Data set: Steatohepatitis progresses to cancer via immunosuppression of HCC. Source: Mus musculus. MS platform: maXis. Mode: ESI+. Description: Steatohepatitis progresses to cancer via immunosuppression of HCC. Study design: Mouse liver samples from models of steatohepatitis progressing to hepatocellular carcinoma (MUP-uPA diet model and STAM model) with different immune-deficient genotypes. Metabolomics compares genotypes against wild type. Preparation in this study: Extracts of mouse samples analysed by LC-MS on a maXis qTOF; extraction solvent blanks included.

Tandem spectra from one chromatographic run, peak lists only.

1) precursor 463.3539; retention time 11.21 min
mass_to_charge: [95.0852, 129.9927, 173.0984, 184.0698, 185.0083, 191.0773, 228.1399, 244.1703, 275.2759, 281.0965, 304.1754, 320.1995, 326.1763, 339.1574, 354.2053, 376.2029, 395.2952, 414.4244, 417.3079, 419.3163, 424.2676, 454.8179, 460.3447, 460.4151, 461.3008, 461.3436, 461.3944, 463.3549]
I: [6, 5, 7, 7, 5, 5, 5, 6, 6, 5, 5, 7, 5, 6, 5, 6, 5, 5, 6, 7, 5, 5, 6, 6, 10, 17, 6, 100]

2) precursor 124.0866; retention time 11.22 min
mass_to_charge: [123.0911, 123.1127, 123.1584, 124.0413, 124.0864]
I: [16, 7, 7, 20, 100]

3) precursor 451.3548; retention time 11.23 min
mass_to_charge: [95.0826, 123.0434, 124.0468, 135.0773, 150.0720, 155.0051, 165.0888, 166.0952, 183.0391, 201.0541, 203.1725, 251.2722, 280.1783, 285.1474, 333.1446, 377.2283, 390.2336, 398.2466, 415.3480, 426.3042, 431.3959, 448.2551, 448.2838, 448.3127, 449.2279, 449.2926, 449.3394, 451.3513]
I: [5, 3, 3, 3, 5, 6, 14, 7, 15, 6, 3, 4, 4, 3, 4, 4, 5, 4, 4, 4, 7, 5, 4, 6, 6, 18, 32, 100]

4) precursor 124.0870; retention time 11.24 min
mass_to_charge: [84.0455, 124.0871]
I: [4, 100]

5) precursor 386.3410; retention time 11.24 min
mass_to_charge: [81.0688, 83.0840, 85.0666, 95.0880, 97.0710, 97.1027, 105.0695, 122.0982, 123.1141, 139.1070, 149.0005, 165.1613, 176.1053, 178.1625, 183.2136, 203.0818, 203.1054, 214.1559, 221.1411, 248.0933, 260.2025, 262.0006, 287.2531, 320.2309, 340.2745, 349.3445, 384.2853, 386.3453]
I: [7, 12, 6, 6, 8, 6, 14, 18, 5, 6, 4, 5, 6, 5, 5, 10, 8, 5, 5, 8, 7, 7, 5, 6, 6, 5, 6, 100]

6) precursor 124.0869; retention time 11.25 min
mass_to_charge: [95.0605, 124.0894]
I: [4, 100]

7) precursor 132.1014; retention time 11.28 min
mass_to_charge: [86.0964, 87.0997, 114.0583, 120.0232, 132.1035]
I: [91, 16, 16, 5, 100]

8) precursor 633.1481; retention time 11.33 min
mass_to_charge: [86.0966, 195.1217, 204.1600, 207.0319, 216.1416, 223.0641, 248.1073, 281.0485, 300.0647, 301.0649, 305.2863, 359.0377, 369.4502, 372.1014, 373.0988, 505.7997, 527.4305, 533.2520, 571.4669, 583.2589, 614.4766, 617.2878, 629.4614, 630.4038, 630.4640, 631.3831, 631.4816, 633.1490]
I: [2, 2, 2, 2, 4, 5, 2, 2, 2, 2, 2, 2, 2, 3, 3, 2, 2, 1, 2, 1, 3, 1, 2, 1, 3, 5, 8, 100]

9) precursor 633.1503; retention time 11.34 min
mass_to_charge: [86.0976, 167.0541, 173.0846, 189.1258, 201.1125, 202.0874, 216.1367, 225.0694, 227.0400, 248.9879, 284.2980, 299.0715, 305.2413, 324.2863, 356.0605, 362.0146, 371.1046, 373.0904, 377.8748, 447.1081, 629.4008, 629.4550, 630.3087, 630.4334, 630.4860, 631.3970, 631.4639, 633.1483]
I: [1, 1, 1, 1, 1, 1, 2, 2, 1, 1, 1, 1, 1, 1, 1, 1, 2, 5, 1, 1, 1, 1, 1, 2, 1, 2, 6, 100]

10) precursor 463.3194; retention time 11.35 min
mass_to_charge: [97.1042, 165.0901, 166.0584, 181.1006, 187.1573, 190.1179, 204.0721, 210.0995, 244.1183, 267.0764, 281.0617, 325.2000, 330.1664, 331.1772, 332.1736, 332.2630, 333.1616, 341.1926, 359.3434, 366.3477, 372.1184, 381.1510, 398.7528, 442.4378, 460.3361, 461.3708, 461.7411, 463.3149]
I: [3, 4, 4, 3, 4, 5, 3, 3, 3, 3, 4, 3, 3, 3, 3, 5, 3, 4, 3, 3, 3, 4, 3, 3, 9, 6, 3, 100]

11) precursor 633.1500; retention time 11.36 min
mass_to_charge: [121.1033, 158.9806, 169.0574, 216.1401, 217.1374, 223.0562, 224.0698, 226.0469, 227.0515, 228.0418, 347.2233, 356.0711, 357.0691, 371.1084, 372.0945, 373.1020, 375.0985, 416.2780, 488.3595, 517.5124, 629.4241, 629.4630, 630.3389, 630.4151, 630.4523, 630.5029, 631.4518, 633.1495]
I: [1, 1, 1, 3, 2, 1, 2, 1, 1, 1, 1, 2, 4, 3, 1, 3, 1, 1, 1, 1, 1, 1, 1, 3, 2, 3, 10, 100]

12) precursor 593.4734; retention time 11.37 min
mass_to_charge: [81.0739, 95.0824, 133.0929, 184.0697, 255.2169, 279.2281, 285.0113, 295.2073, 299.0619, 301.1538, 302.0911, 303.2889, 316.2119, 321.2354, 337.2314, 338.2488, 338.2760, 559.4737, 560.4653, 562.6021, 576.4794, 577.4810, 590.3456, 590.3926, 590.4540, 591.3811, 591.4593, 593.4752]
I: [2, 2, 2, 2, 2, 5, 2, 3, 3, 5, 2, 2, 2, 2, 3, 3, 2, 5, 3, 2, 2, 17, 2, 4, 13, 7, 8, 100]

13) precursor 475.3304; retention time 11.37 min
mass_to_charge: [184.0770, 187.1007, 188.1080, 200.1029, 214.1241, 215.1302, 216.1377, 228.1385, 229.1443, 242.1553, 243.1619, 258.1855, 259.1874, 473.2990, 473.3513]
I: [3, 3, 2, 2, 2, 9, 4, 6, 3, 3, 3, 100, 21, 16, 7]

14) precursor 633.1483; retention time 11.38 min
mass_to_charge: [176.1505, 177.0544, 194.1330, 216.1384, 217.1400, 256.0978, 301.0639, 355.0808, 355.1873, 356.2182, 368.3359, 373.0922, 385.2004, 436.2123, 445.3267, 578.4106, 582.4794, 604.4722, 629.9122, 630.3217, 630.4001, 630.4421, 631.3040, 631.3469, 631.3926, 631.4682, 631.4868, 633.1507]
I: [2, 2, 2, 7, 2, 2, 3, 2, 2, 2, 2, 4, 2, 2, 2, 2, 2, 2, 2, 3, 4, 7, 4, 4, 6, 7, 6, 100]

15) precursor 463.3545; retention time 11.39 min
mass_to_charge: [81.0638, 127.9141, 147.0781, 152.0863, 179.0772, 179.1778, 189.1711, 205.1210, 212.0949, 226.0481, 234.1583, 239.2347, 306.2912, 325.3243, 342.3065, 373.1875, 380.1157, 404.2542, 406.2611, 433.3988, 434.3425, 443.3594, 459.1245, 460.4158, 461.3033, 461.3515, 461.3918, 463.3537]
I: [2, 2, 2, 2, 3, 2, 2, 3, 2, 2, 4, 3, 2, 4, 2, 2, 2, 2, 3, 2, 4, 2, 3, 2, 5, 3, 3, 100]

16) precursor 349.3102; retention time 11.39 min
mass_to_charge: [85.0985, 88.1134, 100.0766, 107.0598, 109.1038, 123.0803, 125.0940, 132.9976, 136.1012, 151.1167, 154.1098, 161.1324, 170.1516, 182.0737, 212.1950, 215.1798, 226.2173, 250.1132, 268.2713, 291.1893, 292.6827, 308.1824, 310.1474, 331.6724, 336.2403, 347.1182, 347.2285, 349.3127]
I: [12, 6, 12, 11, 12, 9, 15, 7, 13, 20, 9, 15, 14, 9, 21, 12, 14, 11, 8, 7, 8, 14, 18, 11, 7, 15, 9, 100]

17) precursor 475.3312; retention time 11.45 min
mass_to_charge: [138.0399, 161.1285, 166.0927, 183.0411, 183.0698, 199.1058, 205.0287, 207.0554, 207.1768, 216.1307, 231.1492, 242.1529, 243.1595, 256.1815, 258.1417, 258.1857, 259.1874, 290.7968, 308.2637, 320.1911, 339.1721, 382.2772, 385.1304, 458.3658, 472.4105, 473.2445, 473.3026, 473.3954]
I: [5, 4, 4, 5, 4, 4, 4, 7, 4, 4, 5, 7, 11, 5, 4, 100, 15, 4, 4, 4, 4, 4, 4, 10, 4, 5, 33, 11]

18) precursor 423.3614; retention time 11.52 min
mass_to_charge: [81.0703, 95.0849, 97.1045, 119.0852, 123.1174, 133.0979, 147.1194, 149.1334, 163.1258, 175.1429, 179.1443, 184.1279, 189.1627, 190.1750, 195.1605, 201.1646, 203.1853, 219.1834, 248.0500, 257.2174, 273.1850, 285.2263, 327.2694, 403.3654, 405.3669, 421.1644, 421.3187, 423.3576]
I: [24, 13, 14, 21, 20, 16, 22, 22, 12, 12, 16, 14, 31, 12, 12, 17, 14, 15, 13, 17, 15, 14, 18, 12, 17, 19, 15, 100]

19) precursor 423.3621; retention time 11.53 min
mass_to_charge: [95.0865, 97.1043, 119.0885, 121.0976, 133.1034, 143.0860, 149.1313, 165.0923, 168.0716, 175.1432, 177.1677, 189.1631, 201.1672, 203.1815, 207.1860, 227.1889, 229.1954, 252.1129, 253.1976, 257.2288, 269.2226, 381.2821, 391.3319, 403.7087, 404.3395, 407.3760, 409.3410, 423.3679]
I: [33, 35, 44, 65, 40, 35, 100, 41, 45, 35, 55, 91, 48, 61, 34, 38, 69, 35, 60, 44, 54, 34, 45, 35, 38, 36, 35, 100]

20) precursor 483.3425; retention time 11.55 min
mass_to_charge: [81.0688, 135.1164, 156.0182, 219.0624, 219.2064, 235.1891, 343.2455, 354.3179, 367.2668, 369.2823, 374.1943, 398.2699, 439.3444, 441.3165, 442.3429, 463.3707, 464.1544, 464.3899, 468.3092, 469.2961, 473.3894, 479.6646, 480.2773, 481.1443, 481.2648, 481.3633, 481.4428, 483.3416]
I: [3, 4, 3, 4, 4, 3, 3, 3, 8, 4, 3, 4, 4, 3, 3, 3, 4, 3, 4, 5, 2, 2, 3, 3, 3, 12, 5, 100]

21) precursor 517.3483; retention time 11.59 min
mass_to_charge: [81.0677, 137.0187, 149.0952, 165.0881, 249.1233, 254.1536, 271.1797, 293.1359, 295.1368, 297.0330, 307.1994, 345.2014, 400.6804, 409.4155, 451.3709, 457.3242, 458.3271, 462.7222, 473.3593, 474.3728, 482.2791, 483.3150, 499.3235, 500.3315, 500.7829, 514.3954, 515.3589, 517.3485]
I: [3, 2, 3, 3, 3, 2, 2, 3, 3, 3, 2, 3, 2, 2, 2, 11, 4, 2, 2, 3, 3, 3, 2, 4, 3, 3, 8, 100]

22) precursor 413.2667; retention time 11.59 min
mass_to_charge: [86.0949, 118.0763, 119.0867, 135.1194, 159.1213, 163.1492, 174.0861, 183.0615, 189.0219, 191.1036, 191.1749, 192.0488, 213.1698, 214.1766, 233.2230, 234.0828, 273.1521, 301.1438, 329.1862, 329.2815, 351.7124, 371.3591, 373.0571, 393.3610, 399.3604, 411.2735, 411.3719, 413.2653]
I: [2, 2, 5, 2, 4, 2, 2, 2, 2, 2, 2, 2, 2, 3, 3, 2, 2, 7, 2, 2, 2, 2, 2, 2, 6, 5, 2, 100]

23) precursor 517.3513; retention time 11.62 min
mass_to_charge: [86.0722, 137.0160, 137.0617, 153.1256, 165.0755, 184.0723, 205.1278, 218.1505, 221.1127, 239.1329, 254.1577, 282.1879, 302.0985, 350.3124, 369.3210, 383.1801, 425.3872, 432.3533, 457.3262, 461.3241, 471.4689, 496.3144, 499.3459, 499.4318, 500.2452, 500.3517, 515.3539, 517.3541]
I: [5, 5, 5, 4, 6, 4, 6, 5, 4, 6, 4, 4, 4, 5, 4, 8, 7, 4, 5, 7, 4, 5, 6, 5, 4, 6, 5, 100]

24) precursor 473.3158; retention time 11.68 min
mass_to_charge: [127.9753, 151.0753, 156.0620, 171.1189, 188.1072, 202.1225, 203.1184, 205.0249, 211.1326, 212.1091, 216.1383, 237.0556, 256.1710, 305.1304, 359.1785, 361.1888, 373.2103, 415.2315, 416.2543, 417.2121, 417.2453, 418.2580, 419.2498, 439.7948, 456.2898, 470.3275, 471.3480, 473.3103]
I: [9, 7, 7, 7, 10, 20, 7, 8, 7, 13, 9, 7, 18, 18, 8, 25, 10, 7, 9, 8, 10, 18, 10, 6, 11, 10, 70, 100]

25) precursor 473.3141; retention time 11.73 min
mass_to_charge: [149.1048, 172.1201, 198.0884, 202.1208, 228.1367, 259.2089, 260.2525, 300.1429, 323.1827, 341.2185, 350.1460, 361.1977, 373.1776, 374.2109, 415.2343, 416.2433, 417.2588, 429.2681, 454.3948, 457.7740, 459.2963, 463.8842, 470.2152, 470.4426, 471.2645, 471.3507, 471.4455, 473.3140]
I: [10, 10, 10, 9, 11, 10, 10, 9, 10, 9, 9, 21, 9, 20, 10, 14, 18, 10, 10, 10, 9, 9, 11, 9, 13, 51, 12, 100]

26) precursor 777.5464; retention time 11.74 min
mass_to_charge: [118.1234, 159.1215, 174.0739, 177.0573, 182.1300, 184.0434, 184.0736, 271.0507, 365.2305, 365.2676, 391.2842, 435.2745, 436.2698, 469.2854, 562.3513, 619.3289, 673.6558, 694.0041, 747.2952, 773.4947, 773.5657, 774.4628, 774.5191, 774.5836, 775.5450, 775.5787, 775.9072, 777.5474]
I: [3, 3, 3, 3, 3, 3, 18, 3, 3, 9, 6, 17, 3, 3, 3, 3, 3, 5, 3, 3, 3, 3, 4, 3, 7, 9, 3, 100]

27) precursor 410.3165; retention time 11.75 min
mass_to_charge: [81.0701, 82.0728, 105.0723, 121.1051, 123.1199, 149.1307, 150.0470, 150.0674, 151.0753, 152.0831, 163.0745, 163.1534, 165.0877, 177.0925, 189.0173, 191.1060, 192.1111, 203.1062, 204.1817, 206.1299, 217.1900, 218.1228, 231.1346, 256.1047, 274.1977, 390.3408, 408.3892, 410.3156]
I: [5, 7, 6, 13, 9, 9, 6, 10, 64, 6, 6, 5, 5, 7, 10, 15, 16, 9, 9, 15, 6, 5, 8, 6, 5, 5, 9, 100]

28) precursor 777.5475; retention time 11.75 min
mass_to_charge: [86.0974, 151.0786, 161.9776, 177.0880, 184.0762, 191.9963, 235.9525, 251.2406, 270.1448, 337.9526, 365.2639, 366.2715, 391.2776, 392.2965, 407.2492, 429.9457, 430.3909, 434.0412, 435.2691, 609.5873, 693.9969, 695.0045, 727.4418, 773.5532, 774.4979, 774.5605, 775.5425, 777.5479]
I: [4, 2, 2, 3, 11, 2, 3, 2, 3, 3, 7, 6, 5, 3, 3, 3, 3, 3, 13, 3, 7, 3, 3, 3, 4, 4, 6, 100]

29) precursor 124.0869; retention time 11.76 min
mass_to_charge: [123.0904, 123.9838, 124.0382, 124.0861]
I: [18, 2, 13, 100]

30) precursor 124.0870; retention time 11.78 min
mass_to_charge: [123.0061, 123.0526, 123.0839, 123.1178, 124.0373, 124.0617, 124.0868, 124.1450]
I: [5, 5, 4, 5, 30, 5, 100, 3]

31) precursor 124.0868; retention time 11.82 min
mass_to_charge: [123.0573, 123.0903, 124.0383, 124.0866]
I: [5, 38, 16, 100]

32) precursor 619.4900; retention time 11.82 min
mass_to_charge: [86.0983, 172.1200, 177.0502, 287.1392, 295.2195, 296.1150, 298.2393, 321.2450, 337.2309, 345.2735, 347.2547, 348.2568, 353.2457, 430.3432, 492.3030, 539.8889, 599.4743, 601.4911, 604.4788, 604.5541, 605.5092, 609.5856, 616.3727, 616.4612, 616.5036, 617.4072, 617.4798, 619.4902]
I: [2, 2, 2, 2, 6, 2, 2, 5, 4, 2, 10, 5, 2, 2, 2, 2, 2, 2, 2, 2, 2, 2, 2, 6, 10, 5, 14, 100]

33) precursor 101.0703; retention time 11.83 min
mass_to_charge: [89.0008, 101.0713]
I: [7, 100]

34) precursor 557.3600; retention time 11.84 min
mass_to_charge: [121.1018, 218.1634, 225.0482, 244.1725, 276.1358, 282.2919, 284.1003, 313.2004, 346.2463, 351.1557, 352.1617, 353.1731, 361.2250, 365.1749, 377.1693, 378.1739, 391.2223, 419.1746, 419.2162, 420.2280, 421.2296, 489.2933, 512.5202, 528.6479, 546.3878, 554.3677, 554.4451, 557.3563]
I: [3, 3, 2, 2, 2, 3, 3, 2, 2, 8, 5, 2, 3, 5, 5, 4, 4, 3, 15, 17, 6, 5, 2, 3, 2, 2, 4, 100]

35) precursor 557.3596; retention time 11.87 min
mass_to_charge: [186.0696, 267.0750, 268.1758, 282.2809, 297.1164, 299.0577, 329.1357, 332.3131, 349.1768, 351.1541, 365.1664, 377.1398, 377.1838, 405.2000, 418.2099, 419.2213, 420.2232, 421.2310, 445.2306, 455.3360, 470.4051, 489.2989, 498.8924, 554.3765, 554.4480, 555.3879, 555.4368, 557.3582]
I: [4, 3, 3, 3, 6, 4, 5, 5, 4, 10, 11, 4, 6, 4, 5, 17, 16, 7, 4, 4, 3, 8, 4, 4, 5, 6, 5, 100]

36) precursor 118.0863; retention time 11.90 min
mass_to_charge: [116.9692, 117.9561, 117.9815, 118.0861]
I: [5, 19, 12, 100]

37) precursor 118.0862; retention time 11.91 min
mass_to_charge: [101.0626, 118.0858]
I: [11, 100]

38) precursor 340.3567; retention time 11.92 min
mass_to_charge: [114.0896, 164.1511, 184.8838, 259.2014, 265.1082, 269.1926, 284.3005, 285.3087, 286.8605, 297.1849, 302.8214, 317.1451, 335.1908, 337.0544, 338.1145, 338.2731, 338.3352, 340.3591]
I: [7, 3, 5, 3, 3, 7, 4, 4, 4, 3, 5, 4, 6, 6, 3, 2, 13, 100]

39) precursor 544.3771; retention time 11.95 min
mass_to_charge: [173.0848, 186.0899, 188.1061, 201.1148, 202.1165, 216.1383, 217.1419, 542.4492]
I: [6, 4, 9, 32, 3, 100, 10, 3]

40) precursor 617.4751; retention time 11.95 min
mass_to_charge: [134.0977, 177.1705, 241.1937, 277.7565, 290.1805, 295.2304, 319.2242, 321.2340, 333.1992, 337.2314, 347.2561, 355.2809, 369.2412, 384.3369, 409.0513, 474.3099, 597.4866, 601.3626, 604.4767, 614.3889, 614.4520, 614.5094, 614.9296, 615.3899, 615.4680, 615.5475, 615.9182, 617.4724]
I: [3, 2, 2, 2, 2, 3, 9, 2, 2, 3, 6, 2, 2, 2, 2, 2, 2, 2, 7, 7, 6, 3, 2, 8, 15, 4, 2, 100]

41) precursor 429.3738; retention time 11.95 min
mass_to_charge: [81.0679, 99.1150, 123.1147, 131.0871, 133.1065, 134.1096, 135.1093, 158.0971, 161.1329, 179.0334, 189.1214, 189.1620, 201.1566, 219.2076, 226.9557, 229.1667, 237.1687, 248.2406, 268.1302, 271.2032, 387.3089, 396.3765, 404.7560, 413.3656, 413.3845, 427.3128, 427.3590, 429.3764]
I: [7, 7, 12, 6, 15, 7, 6, 7, 6, 7, 10, 14, 6, 8, 12, 9, 6, 7, 6, 8, 8, 13, 8, 9, 14, 18, 22, 100]

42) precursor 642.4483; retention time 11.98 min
mass_to_charge: [216.1428, 217.1405, 307.1438, 321.2394, 322.2438, 325.2730, 347.2554, 348.1573, 348.2583, 349.1687, 350.1771, 359.1877, 364.1913, 366.2060, 403.2466, 404.2238, 405.2276, 472.2832, 473.2874, 609.3967, 610.4241, 624.4419, 625.4416, 639.4270, 639.4725, 640.4897]
I: [2, 3, 3, 37, 5, 3, 100, 4, 12, 7, 3, 2, 2, 3, 2, 11, 2, 10, 5, 3, 3, 17, 4, 5, 3, 2]

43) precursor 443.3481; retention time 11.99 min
mass_to_charge: [109.0962, 121.0689, 123.1127, 126.0537, 162.1051, 165.0886, 178.1010, 188.0430, 191.1018, 194.1604, 223.0558, 229.1222, 235.1566, 274.2620, 333.2445, 333.2777, 333.3063, 343.1526, 371.1469, 379.2040, 389.7204, 393.3376, 399.3620, 400.4390, 401.2842, 434.2742, 437.7652, 443.3501]
I: [12, 6, 9, 11, 13, 14, 9, 7, 10, 13, 7, 9, 8, 10, 11, 7, 7, 7, 8, 10, 11, 7, 10, 8, 8, 8, 8, 100]

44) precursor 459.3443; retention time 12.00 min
mass_to_charge: [85.1016, 113.0989, 127.1545, 137.0592, 159.1140, 175.1488, 176.1526, 203.1407, 204.1385, 213.1640, 218.9798, 233.0938, 252.0292, 259.8010, 268.2955, 289.1424, 327.2977, 355.2558, 369.0953, 417.2668, 420.2105, 441.3836, 441.9355, 456.2622, 456.3579, 456.4163, 457.3265, 459.3440]
I: [5, 5, 7, 5, 5, 4, 4, 3, 5, 5, 4, 7, 7, 3, 4, 3, 3, 7, 4, 3, 6, 4, 4, 4, 4, 4, 39, 100]

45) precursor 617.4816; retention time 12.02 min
mass_to_charge: [115.0878, 119.0915, 147.1193, 161.1404, 171.0552, 193.1870, 200.1656, 245.1514, 269.2316, 275.0585, 307.2605, 319.2285, 322.2271, 336.1445, 347.2565, 348.2564, 417.3297, 493.5569, 596.4114, 599.4783, 604.4706, 605.4659, 611.8994, 614.3934, 614.4417, 614.4952, 615.4642, 617.4778]
I: [4, 4, 4, 5, 4, 4, 5, 4, 4, 4, 4, 9, 4, 4, 6, 8, 6, 4, 4, 6, 9, 5, 4, 7, 9, 7, 56, 100]

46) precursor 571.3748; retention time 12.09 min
mass_to_charge: [162.0583, 201.1175, 277.2152, 293.2042, 298.1188, 312.1276, 313.1340, 365.1620, 379.1998, 391.1874, 392.1881, 417.2104, 418.2119, 433.1765, 433.2321, 434.2353, 435.2484, 459.2466, 501.3033, 502.3062, 503.3108, 504.3126, 553.1511, 568.4908, 569.3623, 569.4128, 569.4725, 571.3751]
I: [3, 6, 4, 3, 7, 3, 3, 3, 6, 5, 5, 3, 3, 4, 18, 17, 6, 3, 3, 3, 4, 6, 4, 4, 5, 7, 3, 100]

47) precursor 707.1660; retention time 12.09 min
mass_to_charge: [153.1321, 207.1318, 224.0651, 225.0368, 226.0518, 263.1613, 281.1646, 299.0721, 357.0729, 373.0975, 375.2859, 416.3026, 423.3154, 446.1179, 549.8019, 555.5529, 601.3524, 639.3218, 686.6333, 689.3883, 691.5356, 703.4445, 703.5305, 704.4014, 704.4387, 704.4941, 705.5042, 707.1709]
I: [3, 2, 3, 2, 4, 2, 2, 3, 4, 3, 3, 2, 2, 2, 3, 2, 2, 3, 2, 2, 2, 3, 3, 3, 2, 8, 11, 100]

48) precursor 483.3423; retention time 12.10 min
mass_to_charge: [135.0794, 157.0637, 168.9935, 181.1821, 216.1437, 217.0519, 217.1313, 219.0953, 224.0717, 227.9357, 276.2227, 291.1579, 299.6886, 323.2567, 324.1294, 412.3999, 425.3680, 426.9445, 427.2719, 427.3756, 437.3420, 444.2892, 447.3887, 463.3698, 468.3222, 481.2380, 481.3673, 483.3434]
I: [4, 4, 4, 3, 6, 8, 5, 3, 4, 4, 6, 3, 6, 4, 4, 4, 4, 3, 4, 6, 22, 4, 4, 4, 13, 6, 23, 100]

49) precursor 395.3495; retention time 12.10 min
mass_to_charge: [81.0636, 149.1063, 156.1067, 160.9589, 161.8211, 172.1153, 175.0956, 189.0694, 202.1220, 203.0212, 203.1254, 209.1398, 212.1089, 217.0397, 237.0738, 254.2482, 255.2150, 256.0580, 294.1781, 297.0754, 329.2792, 333.1553, 353.1677, 371.7430, 373.7354, 393.2532, 393.3045, 395.3505]
I: [7, 5, 6, 8, 5, 8, 6, 10, 16, 7, 9, 6, 10, 5, 4, 7, 6, 6, 7, 7, 4, 9, 5, 6, 7, 5, 14, 100]

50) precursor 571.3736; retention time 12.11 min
mass_to_charge: [177.1638, 204.0271, 211.1227, 216.1427, 266.2531, 292.2429, 311.1237, 349.1791, 351.1575, 365.1703, 379.1874, 383.3214, 389.8904, 391.1940, 398.2590, 415.2305, 417.1989, 433.2368, 434.2446, 501.3468, 502.3131, 503.3078, 504.3158, 527.4111, 567.8716, 568.5670, 569.4388, 571.3733]
I: [3, 3, 3, 3, 4, 3, 5, 4, 6, 7, 5, 3, 3, 4, 3, 3, 5, 19, 9, 3, 4, 5, 3, 3, 3, 4, 5, 100]

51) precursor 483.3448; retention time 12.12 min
mass_to_charge: [101.0684, 156.0768, 160.0774, 162.9899, 187.1155, 202.1199, 204.1042, 219.0261, 230.1526, 231.1370, 235.0591, 243.2100, 257.2192, 313.2662, 355.1754, 376.2068, 385.1709, 386.1857, 414.9627, 418.2751, 420.3466, 440.3693, 441.2996, 443.3640, 449.2958, 481.3004, 481.3609, 483.3430]
I: [8, 9, 11, 8, 9, 10, 8, 8, 11, 7, 10, 9, 9, 8, 7, 7, 7, 8, 8, 11, 7, 7, 11, 9, 12, 8, 44, 100]
